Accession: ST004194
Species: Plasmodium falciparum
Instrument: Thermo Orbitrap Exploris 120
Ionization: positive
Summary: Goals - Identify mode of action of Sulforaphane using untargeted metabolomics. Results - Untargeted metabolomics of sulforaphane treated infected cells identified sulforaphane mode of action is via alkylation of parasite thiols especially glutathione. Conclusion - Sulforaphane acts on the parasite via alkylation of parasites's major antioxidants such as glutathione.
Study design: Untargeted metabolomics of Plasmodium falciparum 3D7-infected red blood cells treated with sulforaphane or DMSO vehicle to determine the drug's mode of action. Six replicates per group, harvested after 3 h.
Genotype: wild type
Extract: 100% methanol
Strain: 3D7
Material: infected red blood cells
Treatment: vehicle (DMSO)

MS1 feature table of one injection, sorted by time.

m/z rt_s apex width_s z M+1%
309.089 655 1.4e6 12 - -
498.256 655 9.9e5 12 1 30
251.124 655 4.6e5 15 - -
331.255 655 3.2e5 4 - -
236.132 655 2.5e5 9 - -
308.079 656 1.1e6 13 - -
595.177 656 1.0e6 15 1 25
148.589 656 6.2e5 13 - -
133.061 656 2.6e5 11 - -
855.726 656 2.3e5 6 - -
290.080 656 2.2e5 7 - -
343.153 657 1.8e6 8 1 16
244.202 657 1.8e6 40 - -
214.099 657 7.1e5 26 - -
233.077 657 6.9e5 11 - -
679.481 657 4.1e5 8 - -
383.150 657 3.1e5 15 - -
245.059 657 2.5e5 11 - -
263.087 658 1.8e6 11 1 10
86.060 658 1.3e6 9 - -
252.108 658 6.0e5 9 - -
308.105 658 5.1e5 15 - -
203.139 658 4.0e5 12 - -
246.145 658 3.7e5 9 - -
118.142 658 2.7e5 15 - -
573.252 658 2.5e5 9 - -
747.235 658 2.5e5 5 - -
419.152 658 2.3e5 9 - -
272.233 658 7.0e5 91 - -
308.145 658 4.4e5 8 - -
184.078 659 2.1e6 3 - -
340.247 659 7.3e5 10 - -
798.241 659 5.4e5 5 - -
227.168 659 3.9e5 21 - -
726.576 659 2.7e5 39 - -
405.198 659 2.6e5 5 - -
123.040 659 2.4e5 4 - -
134.045 660 5.1e5 13 - -
587.280 660 3.9e5 5 - -
613.296 660 3.9e5 8 - -
527.238 660 3.3e5 6 - -
300.265 660 3.0e5 31 - -
513.139 661 1.3e6 7 1 22
304.162 661 7.1e5 17 - -
475.872 661 3.5e5 6 - -
542.428 661 3.0e5 7 - -
526.432 661 2.2e5 16 - -
799.243 662 2.1e6 9 1 40
453.364 662 8.4e5 19 - -
674.224 662 4.1e5 6 - -
446.323 662 4.0e5 4 - -
174.087 662 3.7e5 18 - -
433.310 662 2.6e5 72 - -
626.234 662 2.3e5 7 - -
384.115 663 7.1e5 14 - -
367.152 663 6.9e5 14 - -
340.249 663 4.7e5 5 - -
319.272 663 3.1e5 40 - -
184.064 664 1.9e6 4 - -
499.217 664 1.3e6 10 1 27
306.130 664 9.5e5 13 - -
760.645 664 6.5e5 5 - -
184.037 664 5.5e5 15 - -
317.154 664 4.9e5 12 - -
114.055 664 2.8e5 19 - -
184.018 664 2.6e5 4 - -
292.058 664 2.4e5 12 - -
855.350 664 2.4e5 11 - -
90.055 665 2.3e6 5 - -
184.059 665 1.4e6 5 - -
184.085 665 1.3e6 16 - -
186.080 665 1.2e6 19 - -
343.307 665 3.7e5 7 - -
760.221 665 2.8e5 19 - -
578.227 666 1.4e6 13 - -
74.060 666 8.9e5 15 - -
397.166 666 2.2e5 9 - -
184.043 667 6.3e5 16 - -
538.163 667 3.6e5 22 - -
572.187 668 6.3e5 9 - -
498.209 668 6.1e5 9 - -
733.271 668 3.9e5 5 - -
339.108 668 3.5e5 14 - -
121.069 668 3.5e5 16 - -
345.160 668 3.2e5 10 - -
98.984 668 2.4e5 9 - -
378.124 668 1.2e6 8 2 37
263.146 668 8.1e5 10 - -
397.157 668 5.2e5 23 - -
472.376 668 3.1e5 36 - -
132.081 669 2.1e6 5 - -
203.085 669 1.7e6 20 - -
358.245 669 1.2e6 12 1 33
286.591 669 1.1e6 6 2 33
132.082 669 9.9e5 9 - -
456.353 669 5.3e5 26 - -
636.410 669 4.5e5 11 - -
526.231 669 3.3e5 12 - -
469.339 669 3.1e5 14 - -
584.413 670 1.6e6 10 1 43
368.137 670 1.2e6 11 - -
469.657 670 5.6e5 8 - -
98.984 670 4.2e5 16 - -
561.194 670 4.0e5 5 - -
120.102 670 3.9e5 15 - -
389.122 671 1.5e6 14 - -
518.319 671 1.2e6 8 - -
432.174 671 8.1e5 12 - -
428.109 671 4.7e5 12 - -
943.651 671 3.1e5 15 - -
699.255 671 2.9e5 4 - -
810.581 672 1.1e6 11 1 50
504.303 672 7.0e5 12 - -
454.156 672 4.5e5 6 - -
570.316 672 3.0e5 7 - -
435.332 672 2.5e5 7 - -
132.066 673 1.7e6 4 - -
129.066 673 1.4e6 14 - -
184.099 673 9.6e5 8 - -
184.096 673 8.2e5 12 - -
184.049 673 7.5e5 9 - -
618.204 673 5.2e5 9 - -
339.143 673 5.1e5 15 - -
316.140 673 5.1e5 6 - -
556.300 673 4.8e5 14 - -
348.773 673 3.9e5 7 - -
393.311 673 3.7e5 34 - -
184.033 673 3.2e5 11 - -
132.095 673 3.0e5 5 - -
184.021 673 2.6e5 9 - -
83.060 673 2.3e5 22 - -
485.201 674 1.2e6 11 1 23
276.155 674 1.1e6 15 - -
419.163 674 1.1e6 10 - -
361.183 674 8.0e5 13 - -
472.162 674 5.9e5 10 - -
205.082 674 4.9e5 14 - -
318.202 674 4.7e5 12 - -
353.108 674 3.8e5 14 - -
246.181 674 3.7e5 8 - -
459.222 674 3.3e5 14 - -
184.058 675 1.2e6 7 - -
184.093 675 1.1e6 9 - -
397.150 675 1.0e6 9 - -
114.066 675 6.4e5 6 - -
323.145 675 3.4e5 17 - -
453.315 675 3.3e5 25 - -
368.137 676 4.6e5 5 - -
288.155 676 3.8e5 8 - -
473.139 676 2.8e5 10 - -
427.232 677 2.0e6 10 1 19
125.000 677 1.4e6 16 - -
415.230 677 8.2e5 11 - -
787.605 677 3.7e5 32 - -
400.244 677 3.6e5 13 - -
212.088 678 7.5e5 5 - -
518.130 678 6.2e5 8 - -
611.103 678 4.1e5 13 - -
340.028 678 4.0e5 7 - -
317.083 678 3.5e5 5 - -
352.064 678 3.2e5 9 - -
566.428 678 3.1e5 10 - -
285.119 678 2.4e5 7 - -
490.119 678 2.1e6 12 1 16
110.071 678 1.5e6 14 - -
263.050 678 9.8e5 10 - -
519.114 678 8.9e5 10 - -
711.070 678 8.6e5 17 - -
435.146 678 7.7e5 11 - -
274.103 678 6.2e5 10 - -
511.096 678 5.0e5 11 - -
513.222 678 4.4e5 12 - -
111.055 678 4.3e5 4 - -
378.146 678 4.3e5 12 - -
342.133 678 4.1e5 7 - -
267.098 678 4.0e5 7 - -
788.672 678 3.9e5 22 - -
184.102 678 3.7e5 7 - -
905.680 678 3.5e5 23 - -
817.707 678 3.4e5 18 - -
253.122 678 3.2e5 9 - -
239.149 678 3.1e5 18 - -
367.164 679 5.9e5 17 - -
359.149 679 5.8e5 9 - -
672.181 679 4.3e5 8 - -
338.051 679 3.3e5 13 - -
157.074 679 3.2e5 15 - -
149.057 679 2.9e5 5 - -
360.061 679 2.5e5 10 - -
289.093 680 1.6e6 32 1 28
413.162 680 1.5e6 11 1 13
335.064 680 1.3e6 11 - -
715.064 680 8.1e5 15 - -
184.053 680 4.8e5 8 - -
538.163 680 3.9e5 13 - -
186.124 680 3.9e5 20 - -
419.177 680 3.6e5 12 - -
423.183 680 3.4e5 13 - -
227.168 680 3.1e5 10 - -
340.047 680 2.9e5 12 - -
